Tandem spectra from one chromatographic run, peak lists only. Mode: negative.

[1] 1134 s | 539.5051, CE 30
productMz=539.5054 intensity=100, productMz=91.0209 intensity=38, productMz=523.4543 intensity=32, productMz=59.0126 intensity=19, productMz=76.0440 intensity=10, productMz=315.9339 intensity=9, productMz=263.8594 intensity=9, productMz=75.0076 intensity=8, productMz=153.9703 intensity=8, productMz=52.9620 intensity=7

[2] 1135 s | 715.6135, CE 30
productMz=112.9845 intensity=100, productMz=700.1221 intensity=69, productMz=158.9742 intensity=48, productMz=668.9720 intensity=47, productMz=527.1046 intensity=46, productMz=702.2292 intensity=46, productMz=128.0094 intensity=44, productMz=644.5319 intensity=43, productMz=302.7515 intensity=40, productMz=631.5433 intensity=39, productMz=177.9502 intensity=39, productMz=154.9803 intensity=36

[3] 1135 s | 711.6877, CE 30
productMz=61.9873 intensity=100, productMz=349.9148 intensity=73, productMz=602.3994 intensity=72, productMz=323.8016 intensity=66, productMz=144.8326 intensity=65, productMz=213.9950 intensity=63, productMz=107.0757 intensity=62, productMz=282.9719 intensity=59

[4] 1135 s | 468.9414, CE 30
productMz=59.0128 intensity=100, productMz=438.4395 intensity=59, productMz=453.3759 intensity=41, productMz=285.9074 intensity=38, productMz=424.4236 intensity=36, productMz=393.6746 intensity=34, productMz=268.0501 intensity=33, productMz=273.8005 intensity=33, productMz=169.8749 intensity=32, productMz=189.1985 intensity=32, productMz=162.1898 intensity=31, productMz=151.0436 intensity=31, productMz=308.3411 intensity=31, productMz=224.7979 intensity=30

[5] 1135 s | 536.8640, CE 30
productMz=210.2540 intensity=100, productMz=59.0127 intensity=42, productMz=210.2417 intensity=29, productMz=507.5145 intensity=24, productMz=210.2340 intensity=13, productMz=360.2008 intensity=9, productMz=165.1662 intensity=9, productMz=295.8148 intensity=8, productMz=236.9975 intensity=8, productMz=290.0066 intensity=8, productMz=334.2201 intensity=8, productMz=395.8311 intensity=7, productMz=256.3241 intensity=7

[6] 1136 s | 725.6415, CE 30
productMz=154.9465 intensity=100, productMz=88.0634 intensity=73, productMz=620.8415 intensity=70, productMz=669.3830 intensity=68, productMz=496.8724 intensity=65, productMz=130.1089 intensity=60, productMz=195.7668 intensity=58, productMz=72.9491 intensity=57, productMz=329.2170 intensity=57, productMz=368.0763 intensity=56, productMz=280.8959 intensity=56, productMz=299.0751 intensity=55

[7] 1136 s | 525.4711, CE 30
productMz=509.4387 intensity=100, productMz=91.0210 intensity=95, productMz=93.0003 intensity=15, productMz=59.0128 intensity=10, productMz=482.5513 intensity=9, productMz=276.7248 intensity=9, productMz=62.0426 intensity=8, productMz=80.0251 intensity=8, productMz=401.7268 intensity=8, productMz=177.9733 intensity=8, productMz=151.0217 intensity=8, productMz=151.1443 intensity=7

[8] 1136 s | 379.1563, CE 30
productMz=311.1683 intensity=100, productMz=174.9554 intensity=64, productMz=367.2064 intensity=5, productMz=99.0731 intensity=5

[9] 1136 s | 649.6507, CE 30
productMz=59.0128 intensity=100, productMz=649.6519 intensity=68, productMz=619.6385 intensity=31, productMz=61.9961 intensity=18, productMz=469.5336 intensity=18, productMz=621.4943 intensity=18, productMz=91.0209 intensity=16, productMz=601.6804 intensity=16, productMz=308.3488 intensity=15, productMz=233.1728 intensity=15, productMz=346.3574 intensity=15, productMz=240.9042 intensity=15, productMz=445.6605 intensity=14, productMz=85.9428 intensity=14

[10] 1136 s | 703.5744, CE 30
productMz=150.9879 intensity=100, productMz=700.6830 intensity=54, productMz=416.3513 intensity=37, productMz=393.3156 intensity=36, productMz=115.9197 intensity=35, productMz=50.9737 intensity=35, productMz=306.2054 intensity=34, productMz=212.7902 intensity=32

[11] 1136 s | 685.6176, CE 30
productMz=483.8919 intensity=100, productMz=636.4890 intensity=98, productMz=435.0301 intensity=95, productMz=610.0331 intensity=92, productMz=420.7726 intensity=92, productMz=99.9088 intensity=91, productMz=80.9963 intensity=87, productMz=238.2251 intensity=85, productMz=86.9209 intensity=81, productMz=79.9443 intensity=76

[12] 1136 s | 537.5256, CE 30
productMz=537.5256 intensity=100, productMz=59.0127 intensity=94, productMz=507.5146 intensity=52, productMz=491.5187 intensity=9, productMz=91.0210 intensity=8, productMz=421.8540 intensity=6, productMz=475.3468 intensity=6, productMz=353.7355 intensity=6, productMz=480.2026 intensity=6, productMz=120.9378 intensity=5, productMz=61.9936 intensity=5, productMz=84.9354 intensity=5

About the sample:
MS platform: Thermo Q Exactive HF-X Orbitrap
Run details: run type: pooled QC; method: reversed phase C30, polarity switching; sec fraction: QC Pool; material: Blood (plasma); sample source: Plasma VLDL Fraction; chromatography: Reversed phase; Thermo Accucore C30 (150 x 2.1 mm, 2.6 µm)
Study: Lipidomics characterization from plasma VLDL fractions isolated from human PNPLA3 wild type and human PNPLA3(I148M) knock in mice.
